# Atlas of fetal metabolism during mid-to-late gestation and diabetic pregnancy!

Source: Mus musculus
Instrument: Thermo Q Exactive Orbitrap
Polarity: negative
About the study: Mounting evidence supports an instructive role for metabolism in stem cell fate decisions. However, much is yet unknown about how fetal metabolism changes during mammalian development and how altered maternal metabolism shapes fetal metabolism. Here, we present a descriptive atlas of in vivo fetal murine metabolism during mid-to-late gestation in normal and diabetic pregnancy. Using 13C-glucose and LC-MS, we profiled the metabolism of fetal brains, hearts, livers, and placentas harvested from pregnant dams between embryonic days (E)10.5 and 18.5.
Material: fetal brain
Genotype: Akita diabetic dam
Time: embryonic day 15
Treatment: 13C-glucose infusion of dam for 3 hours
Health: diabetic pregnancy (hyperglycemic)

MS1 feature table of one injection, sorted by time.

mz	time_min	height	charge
135.045	9.18	8.3e4	-
310.104	9.18	8.1e4	-
236.987	9.18	8.0e4	-
72.991	9.18	7.7e4	-
294.047	9.18	7.4e4	-
314.117	9.18	7.1e4	-
115.016	9.18	6.8e4	-
269.976	9.18	6.0e4	-
72.016	9.18	5.4e4	-
417.018	9.18	4.8e4	-
135.033	9.18	4.8e4	-
314.964	9.18	4.2e4	-
226.001	9.18	4.1e4	-
418.971	9.18	4.0e4	-
96.982	9.18	3.5e4	-
115.035	9.18	3.3e4	-
182.973	9.18	3.2e4	-
314.979	9.18	3.1e4	-
303.011	9.23	1.5e5	-
133.034	9.23	1.4e5	-
380.021	9.23	1.4e5	-
313.960	9.23	1.1e5	-
467.042	9.23	8.6e4	-
390.953	9.23	6.6e4	-
152.985	9.23	4.5e4	-
252.972	9.23	4.5e4	-
338.987	9.23	4.1e4	-
74.023	9.23	3.7e4	-
319.042	9.28	2.0e5	1
348.024	9.28	1.6e5	-
146.008	9.28	1.4e5	-
535.034	9.28	1.2e5	-
484.014	9.28	1.1e5	-
346.946	9.28	7.7e4	-
224.022	9.28	6.9e4	-
461.033	9.28	6.3e4	-
328.935	9.28	5.7e4	-
118.950	9.28	5.4e4	-
78.504	9.28	5.0e4	-
184.966	9.28	4.7e4	-
